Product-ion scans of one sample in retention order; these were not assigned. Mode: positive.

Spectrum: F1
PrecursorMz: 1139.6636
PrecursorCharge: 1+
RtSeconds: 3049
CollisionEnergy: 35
mz: [1081.5520,1121.5450,1010.4866]
I: [100.00,38.55,4.21]

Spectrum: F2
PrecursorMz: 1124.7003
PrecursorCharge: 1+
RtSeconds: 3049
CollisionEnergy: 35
mz: [1066.6342,1065.7693,1106.7102,1106.0410,995.5597,1096.6074,1038.7639]
I: [100.00,33.18,19.20,12.45,6.49,4.18,3.21]

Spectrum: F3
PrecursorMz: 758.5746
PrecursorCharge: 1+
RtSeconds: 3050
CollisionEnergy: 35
mz: [502.2973,617.5239,740.6556,496.1562,476.1696,739.9491,660.2295,281.1519,478.4556,589.5605,340.9511,520.2114,573.4844,709.4023,547.4951,291.2988,642.7184]
I: [100.00,66.41,30.44,23.77,16.94,14.87,12.10,11.39,10.73,8.94,8.56,6.68,6.15,5.29,4.95,4.93,4.76]

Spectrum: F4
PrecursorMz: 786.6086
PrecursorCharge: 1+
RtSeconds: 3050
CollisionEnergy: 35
mz: [575.5565,553.4743,504.3149,601.3961,767.7531,554.0745,740.4865,645.6133,768.5009,603.4368,622.2205,502.4969,523.5151,598.9280,604.4501,522.3535,738.9273,736.3879]
I: [100.00,97.36,85.79,66.06,51.51,42.63,42.16,39.09,38.26,29.57,29.30,24.08,21.61,15.84,13.73,13.31,12.54,12.23]

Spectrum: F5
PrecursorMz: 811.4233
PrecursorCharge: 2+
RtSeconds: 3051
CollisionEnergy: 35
mz: [736.7749,680.2173,737.4531,788.5018,1165.5580,680.9844,722.8804,666.1940,793.9940,1164.4988,1066.4197,1222.4879,1166.5573,802.0589,1065.5054,666.9225,793.1860,727.8083]
I: [100.00,51.61,31.30,23.16,17.76,16.15,14.48,14.05,9.18,8.44,7.93,7.84,5.75,5.07,4.68,4.68,3.80,3.73]

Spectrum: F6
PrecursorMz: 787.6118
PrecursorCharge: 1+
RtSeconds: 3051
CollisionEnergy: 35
mz: [504.8466,769.4847,520.2537,554.6072,502.4514,522.9083,602.5754,679.7208,559.0077,646.6426,576.5502,349.4110,383.3895,469.0439,741.0944,689.3943,569.2874,741.8502]
I: [100.00,76.76,54.05,45.19,44.46,42.90,41.82,32.10,29.74,29.61,29.17,28.42,26.05,25.15,25.05,23.57,22.85,22.01]

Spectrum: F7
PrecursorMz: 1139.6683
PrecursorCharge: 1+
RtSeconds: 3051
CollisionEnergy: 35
mz: [1081.5435,1121.5206,1010.5544,1082.5555]
I: [100.00,38.40,4.48,3.11]

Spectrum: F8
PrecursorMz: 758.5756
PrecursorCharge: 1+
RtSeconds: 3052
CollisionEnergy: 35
mz: [502.2805,496.3408,617.0397,617.7111,573.4946,478.4325,575.8036,660.7908,657.3389,520.4803,747.9933,337.1520,619.3380,740.5096,629.5679,625.1810,480.2977,660.0397]
I: [100.00,87.11,54.44,36.57,33.69,32.01,26.56,21.23,18.01,17.71,14.49,14.21,12.39,12.31,12.19,11.42,11.29,10.10]

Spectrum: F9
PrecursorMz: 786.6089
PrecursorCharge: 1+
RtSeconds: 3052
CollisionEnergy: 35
mz: [553.6540,502.3646,601.5153,504.4390,645.6116,522.4028,768.6799,575.3790,554.3745,767.5598,548.2411,603.6251,403.4166,524.3184,506.2455]
I: [100.00,23.85,16.41,15.25,9.67,9.48,9.40,8.77,7.16,5.74,5.41,4.95,3.92,3.45,3.04]

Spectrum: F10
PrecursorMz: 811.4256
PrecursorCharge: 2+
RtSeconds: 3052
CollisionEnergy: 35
mz: [736.7471,680.2280,737.4749,788.5226,1165.5640,680.9766,666.2388,722.7989,1164.6692,1066.4739,1222.5061,793.6307,723.5933,1166.6631,1065.4556,727.7868,794.4138,308.1817]
I: [100.00,48.49,36.62,22.44,18.38,15.17,14.43,13.77,9.69,8.77,7.99,7.79,6.09,5.19,4.46,3.85,3.10,3.09]

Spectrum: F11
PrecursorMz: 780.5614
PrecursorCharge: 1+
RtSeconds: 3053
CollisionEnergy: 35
mz: [721.2971,597.4174,618.4317,682.3722,518.3866,502.4621,697.3811,706.8192,724.4952,548.3618,309.3035,560.5615,664.5678,718.3393,770.5358,387.2791,683.8356,572.6078]
I: [100.00,45.41,41.85,38.67,36.06,34.94,27.69,22.47,16.70,16.00,13.65,12.61,11.94,11.33,11.03,8.40,8.32,7.56]

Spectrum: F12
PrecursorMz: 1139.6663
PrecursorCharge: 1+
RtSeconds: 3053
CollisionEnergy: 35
mz: [1081.5623,1121.5601,1010.4517,1082.5945,1053.5052,1111.5441]
I: [100.00,37.84,4.52,3.32,3.18,3.05]

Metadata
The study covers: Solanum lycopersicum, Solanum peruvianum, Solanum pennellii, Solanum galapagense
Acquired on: LTQ-FT (Thermo Fisher Scientific)
Sample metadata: cultivar: Micro-Tom; tissue: fruit; organism: Solanum lycopersicum
Data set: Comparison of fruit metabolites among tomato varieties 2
